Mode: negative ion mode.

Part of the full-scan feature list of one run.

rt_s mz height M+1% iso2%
57 926.191 5.5e2 39 -
57 601.126 3.0e2 - -
57 474.005 2.9e2 - -
57 501.980 2.8e2 - -
57 503.159 2.1e2 - -
57 425.030 2.0e2 - -
57 1214.077 1.7e2 - -
57 426.023 1.1e2 - -
57 1216.071 1.0e2 - -
57 179.055 9.3e1 - -
57 274.987 7.0e1 - -
58 837.021 1.7e3 25 35
58 883.011 5.2e2 30 -
58 358.026 3.3e2 - -
58 175.025 7.3e1 - -
58 771.062 6.6e1 - -
58 1206.048 6.6e1 - -
58 1252.023 1.2e2 - -
58 540.055 1.1e2 - -
58 937.986 1.0e2 - -
58 337.077 1.0e2 - -
58 972.953 1.0e2 - -
58 926.956 7.5e1 - -
58 559.945 7.5e1 - -
58 259.016 7.4e1 - -
59 557.948 2.6e2 - -
59 892.011 9.4e1 - -
59 513.955 7.9e1 - -
60 133.013 1.4e2 - -
60 115.002 1.0e2 - -
64 566.045 8.5e1 - -
67 503.159 1.0e2 - -
77 520.939 7.1e1 - -
77 424.021 1.5e3 13 8
77 423.028 1.4e3 - -
77 883.012 7.3e2 28 36
77 358.024 5.2e2 20 -
77 845.056 2.9e2 35 39
77 897.970 1.5e2 43 -
77 572.902 7.3e1 - -
77 886.000 7.0e1 - -
77 259.015 6.3e1 - -
78 557.948 7.8e1 - -
81 337.075 1.5e2 - -
87 143.045 8.3e1 - -
87 637.116 6.2e1 31 -
88 306.072 7.6e2 16 9
88 359.994 2.1e2 - -
88 344.030 1.6e2 20 -
88 128.034 8.1e1 - -
88 160.006 5.9e1 - -
88 254.077 1.5e2 - -
88 651.110 6.6e1 - -
88 179.045 6.3e1 - -
89 358.987 2.7e2 - -
89 666.070 2.5e2 61 25
89 272.087 2.2e2 - -
89 210.087 8.5e1 - -
89 288.067 7.1e1 - -
93 540.054 2.4e2 24 -
94 540.048 2.5e2 23 -
98 436.037 2.3e2 - -
102 515.944 6.3e1 - -
102 196.953 6.1e1 - -
103 422.022 7.2e1 - -
112 763.211 1.7e2 - -
113 765.222 1.4e2 - -
113 427.142 1.4e2 12 -
114 612.144 2.5e2 59 -
114 665.066 1.2e2 31 -
114 664.050 1.2e2 - -
115 513.140 9.1e1 19 -
118 645.183 6.1e1 - -
119 763.210 1.6e2 - -
119 515.159 1.3e2 - -
121 450.054 7.7e1 - -
121 647.196 1.4e2 - -
123 162.058 9.0e1 - -
123 114.054 6.3e1 - -
123 685.176 6.9e1 - -
131 340.127 1.1e2 - -
138 372.041 6.0e1 - -
139 536.106 7.7e2 25 15
140 589.020 7.5e1 - -
144 464.068 1.6e2 - -
144 481.055 2.3e2 - -
145 224.054 1.4e2 - -
148 303.071 1.0e2 - -
155 407.029 2.2e3 - -
155 463.047 4.5e2 - -
155 865.974 4.4e2 29 32
155 479.040 3.9e2 - -
155 813.065 2.9e2 - -
155 409.035 2.5e2 - -
155 406.505 2.4e2 - -
155 1274.025 2.2e2 71 -
155 837.034 1.8e2 - -
155 410.030 1.3e2 - -
155 259.011 1.1e2 - -
155 164.021 6.7e1 - -
155 487.981 6.7e1 - -
155 836.045 6.0e1 - -
155 504.944 2.3e2 24 -
155 477.024 2.1e2 - -
155 786.016 1.1e2 - -
156 422.023 4.1e2 16 18
160 315.063 1.2e3 - -
160 414.991 9.7e1 27 20
160 413.986 8.4e1 - -
160 316.076 2.5e2 - -
160 684.055 8.1e1 - -
161 374.059 1.6e2 23 -
172 478.078 1.5e3 - -
172 479.089 3.3e2 - -
172 480.082 2.8e2 18 7
179 727.188 2.3e2 32 -
188 420.036 1.6e3 - -
188 436.037 4.8e2 - -
188 421.048 3.3e2 - -
188 422.045 2.9e2 - -
189 508.094 2.6e2 - -
190 323.132 3.7e2 12 -
192 285.058 2.9e2 13 -
193 161.079 1.2e2 - -
194 137.012 6.9e1 - -
196 267.085 8.2e1 - -
198 551.171 2.6e2 - -
202 591.017 1.6e2 - -
203 493.089 2.8e3 - -
203 494.096 2.5e3 - -
203 428.101 4.6e2 19 -
203 993.071 3.2e2 36 35
203 962.137 8.4e1 54 -
203 1489.196 6.8e1 - -
203 545.013 6.4e1 - -
203 447.004 5.0e3 - -
203 448.038 3.4e3 - -
203 449.027 2.6e3 - -
203 940.160 8.5e2 41 34
203 527.010 3.6e2 - -
203 572.058 3.2e2 - -
203 860.205 2.0e2 - -
203 1441.135 1.6e2 - -
203 1443.141 1.5e2 94 -
203 1091.052 6.2e1 - -
204 447.686 1.4e3 - -
204 815.149 8.2e2 40 21
204 447.547 7.4e2 - -
204 895.110 6.4e2 47 29
204 479.043 3.3e2 19 18
204 917.089 2.1e2 44 -
204 463.045 1.6e2 24 18
204 259.012 1.5e2 - -
204 290.983 1.4e2 - -
204 1398.094 1.1e2 111 -
204 274.991 6.1e1 - -
204 948.021 5.6e2 39 25
204 450.047 3.4e2 - -
204 919.073 1.7e2 45 27
205 545.968 2.1e2 - -
206 451.050 2.2e2 21 -
207 223.060 1.4e2 16 -
211 389.079 6.7e1 - -
211 388.070 3.5e2 - -
213 446.114 1.4e2 - -
213 755.200 1.1e2 - -
213 277.117 6.9e1 - -
221 521.197 8.1e1 43 -
222 508.096 1.6e2 17 -
224 771.192 6.8e2 34 11
224 838.129 1.3e2 83 -
225 739.200 2.6e3 35 -
225 792.116 6.3e1 - -
225 1133.318 8.2e1 - -
228 450.056 8.6e1 - -
229 520.005 6.0e1 - -
229 389.123 6.0e1 - -
230 205.044 1.1e3 - -
230 447.051 8.2e1 - -
230 501.077 7.7e1 - -
230 386.111 1.1e3 - -
230 223.056 9.3e2 - -
230 824.142 7.1e2 45 -
230 247.058 4.8e2 15 -
230 1210.263 3.4e2 - -
230 871.156 2.8e2 47 55
230 531.037 2.6e2 25 23
230 387.120 2.4e2 - -
230 206.054 2.1e2 - -
230 265.069 1.9e2 - -
230 164.046 1.7e2 - -
230 325.091 1.5e2 - -
230 224.064 1.5e2 - -
230 1212.276 1.4e2 - -
230 860.122 1.1e2 79 -
230 795.191 9.3e1 - -
230 295.081 7.5e1 - -
230 427.100 6.8e1 - -
230 473.089 6.1e1 - -
230 485.032 6.1e1 - -
